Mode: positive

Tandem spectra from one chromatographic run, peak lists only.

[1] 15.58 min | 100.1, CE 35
58.9;284,59.9;999,63.4;47,64.4;37,65.4;69,66.2;56,66.9;68,67.9;26

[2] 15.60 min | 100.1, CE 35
58.4;187,59.1;135,60.0;999,63.3;25,64.4;28,65.4;54,66.3;36,67.0;42

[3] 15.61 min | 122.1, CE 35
81.4;24,102.0;97,104.0;999

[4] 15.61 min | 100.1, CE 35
58.8;333,59.9;999

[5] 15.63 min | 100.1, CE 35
58.8;308,59.9;999,63.7;21

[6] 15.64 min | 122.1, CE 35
95.1;21,104.2;999,105.0;21

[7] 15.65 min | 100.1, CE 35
58.6;256,59.9;999,65.3;27,66.5;30

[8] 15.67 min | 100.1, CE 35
59.0;238,59.9;999,63.4;27,64.4;28,65.4;35,66.3;36,66.9;25

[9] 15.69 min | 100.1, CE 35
59.7;999,64.9;27,66.1;40

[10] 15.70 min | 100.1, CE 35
58.8;284,59.9;999,64.7;27,65.6;28,66.2;27,67.1;29

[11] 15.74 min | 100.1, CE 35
58.6;476,60.0;999,63.4;64,64.4;36,65.4;76,66.6;105,67.5;49,68.1;27

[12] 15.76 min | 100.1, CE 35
58.8;329,59.9;999

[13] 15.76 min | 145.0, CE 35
60.0;49,86.1;31,88.1;32,100.1;60,102.1;499,103.8;999,126.1;44,127.1;38

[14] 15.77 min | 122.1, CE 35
93.0;56,104.0;999,105.1;27

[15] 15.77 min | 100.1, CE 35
58.8;185,59.9;999,63.3;23,64.6;37,65.9;53,66.7;45,67.7;25

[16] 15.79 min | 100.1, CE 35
58.8;254,59.8;999

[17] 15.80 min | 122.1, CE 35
81.3;31,93.1;34,94.0;25,102.0;47,104.0;999

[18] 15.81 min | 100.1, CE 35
58.9;253,59.9;999,65.1;27,66.3;32

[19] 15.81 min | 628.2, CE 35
191.1;26,207.1;113,223.1;253,267.1;139,281.1;45,285.0;22,297.1;43,341.1;38,355.1;823,371.1;999,389.0;29,429.1;140,445.1;420,592.9;213,609.6;42,610.5;41,611.3;28

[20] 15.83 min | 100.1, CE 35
58.9;314,60.0;999,62.9;24,64.0;36,65.1;28,66.2;52,67.2;33

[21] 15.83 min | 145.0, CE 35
60.0;29,86.1;31,88.0;24,100.1;47,102.1;442,103.3;41,104.0;999,126.1;41,127.1;33

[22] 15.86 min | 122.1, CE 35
102.0;40,104.0;999,105.1;37

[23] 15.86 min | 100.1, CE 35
58.4;144,59.1;122,59.9;999,62.9;22,64.1;31,65.2;27,65.9;24,66.7;29,67.6;29

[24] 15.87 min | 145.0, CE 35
60.0;26,88.2;21,100.1;38,102.2;348,103.9;999,126.0;25,127.1;23

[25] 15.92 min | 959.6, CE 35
519.4;60,681.5;999,682.3;259,797.6;102,798.6;38

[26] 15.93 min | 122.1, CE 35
92.9;28,94.1;25,104.1;999

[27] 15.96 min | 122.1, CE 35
102.1;21,104.0;999

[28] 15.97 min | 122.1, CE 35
93.2;23,104.0;999

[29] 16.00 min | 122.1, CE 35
93.1;44,94.4;33,95.1;26,104.1;999,105.2;22

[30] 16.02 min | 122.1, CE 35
93.1;20,94.0;23,104.0;999

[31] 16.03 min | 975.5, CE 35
681.4;35,682.3;21,697.3;999,698.4;209,813.5;133,814.6;37,934.6;25,935.6;29,960.7;80

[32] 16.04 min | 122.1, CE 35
93.0;44,104.0;999

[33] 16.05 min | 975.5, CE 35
681.4;23,697.3;999,698.3;264,813.5;161,814.6;31,934.6;48,960.7;24

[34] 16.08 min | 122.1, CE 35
94.0;27,95.2;25,104.1;999,105.0;27

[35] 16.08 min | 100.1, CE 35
58.8;399,60.0;999,63.3;61,64.2;22,65.0;76,65.9;64,66.9;113,67.9;43

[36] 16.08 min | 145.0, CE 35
60.0;31,86.1;26,88.0;21,100.1;55,102.1;413,103.3;61,103.9;999,126.1;27

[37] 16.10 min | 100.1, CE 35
58.8;267,59.9;999,63.4;21,64.2;20,65.2;35,66.1;41,66.8;26

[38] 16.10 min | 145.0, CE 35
60.0;28,86.2;24,100.1;38,102.2;386,103.3;35,104.0;999,126.1;25

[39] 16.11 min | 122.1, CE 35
93.1;52,94.2;35,95.1;28,104.0;999,105.0;24

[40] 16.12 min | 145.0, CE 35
60.0;23,86.1;26,100.1;40,102.1;428,103.2;40,104.0;999,126.0;29,127.0;22

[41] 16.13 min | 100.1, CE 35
58.9;256,59.9;999,64.7;25,65.7;35,66.6;27,67.4;20

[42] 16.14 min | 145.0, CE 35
60.0;26,86.1;22,100.2;34,102.1;396,103.9;999,126.1;26

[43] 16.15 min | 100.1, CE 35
58.9;296,60.0;999,64.0;33,65.1;41,66.0;42,66.8;53,67.8;28

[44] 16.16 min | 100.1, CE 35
58.7;255,59.9;999,64.4;20,65.3;26,66.2;26,67.0;24

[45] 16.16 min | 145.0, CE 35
60.0;33,86.2;25,88.1;25,100.2;39,102.1;438,103.9;999,126.0;24

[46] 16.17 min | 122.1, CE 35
93.1;37,94.1;47,104.0;999

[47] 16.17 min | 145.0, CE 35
60.1;29,86.1;20,100.1;40,102.2;361,103.8;999,126.0;22

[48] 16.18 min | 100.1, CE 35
58.7;322,59.9;999,65.4;32

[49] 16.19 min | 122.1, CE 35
93.1;56,94.0;38,95.2;21,104.0;999,105.0;20,106.1;21

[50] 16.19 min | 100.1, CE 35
58.8;350,60.0;999,64.7;35,65.7;50,66.5;22,67.2;30

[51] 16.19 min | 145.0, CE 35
86.1;22,100.1;38,102.1;318,103.9;999,126.0;23

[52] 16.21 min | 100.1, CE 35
58.8;284,59.9;999

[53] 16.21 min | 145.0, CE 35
60.0;27,100.1;42,102.1;347,103.9;999

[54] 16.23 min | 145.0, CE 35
60.0;30,86.2;29,100.2;34,102.2;344,103.9;999,126.1;24

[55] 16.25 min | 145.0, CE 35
60.0;25,86.2;24,100.1;37,102.1;383,103.2;30,104.0;999

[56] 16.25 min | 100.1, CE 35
58.8;317,59.9;999,67.1;31

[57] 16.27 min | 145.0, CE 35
60.0;23,100.2;26,102.2;340,103.9;999

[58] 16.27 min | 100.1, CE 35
58.8;175,59.9;999,65.3;27,66.0;27,66.7;34

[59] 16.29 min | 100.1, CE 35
58.9;389,59.9;999,65.1;22

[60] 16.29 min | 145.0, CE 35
60.0;25,86.1;29,100.1;41,102.1;362,103.9;999,126.0;21

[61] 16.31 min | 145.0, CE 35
60.0;26,100.2;34,102.1;304,103.9;999

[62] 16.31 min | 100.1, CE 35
58.4;105,59.0;161,59.9;999,65.2;28,66.3;51,67.4;33

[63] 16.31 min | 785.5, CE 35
353.3;56,413.4;73,441.5;76,455.2;50,491.3;64,498.4;102,507.2;999,508.3;272,535.4;337,536.1;91,613.4;80,653.4;54,710.4;78,717.5;55,725.7;65,739.3;131,751.4;59,759.8;95

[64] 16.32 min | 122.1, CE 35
93.1;45,94.1;27,104.0;999,104.8;33

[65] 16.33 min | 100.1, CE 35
58.7;341,59.9;999,66.3;25

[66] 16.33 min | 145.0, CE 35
60.1;23,86.2;22,100.1;33,102.1;300,103.8;999,126.1;26

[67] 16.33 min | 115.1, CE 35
74.0;999,82.9;55

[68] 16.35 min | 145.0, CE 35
60.0;25,100.1;34,102.1;320,103.9;999,126.0;20

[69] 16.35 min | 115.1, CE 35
74.0;999,83.2;36

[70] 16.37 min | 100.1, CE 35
58.6;266,59.8;999

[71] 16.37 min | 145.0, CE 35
100.2;23,102.2;265,103.9;999

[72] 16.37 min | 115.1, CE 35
74.0;999,83.1;41

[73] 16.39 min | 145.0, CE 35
60.0;30,100.1;30,102.1;356,103.9;999

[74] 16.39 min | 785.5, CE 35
491.2;116,507.3;999,508.3;98,532.2;87,535.3;336,536.2;85,613.3;84,622.4;101,623.5;80,636.4;87,711.4;84,722.5;125,725.5;134,726.3;149,739.5;462,757.5;94,767.8;140,768.7;95
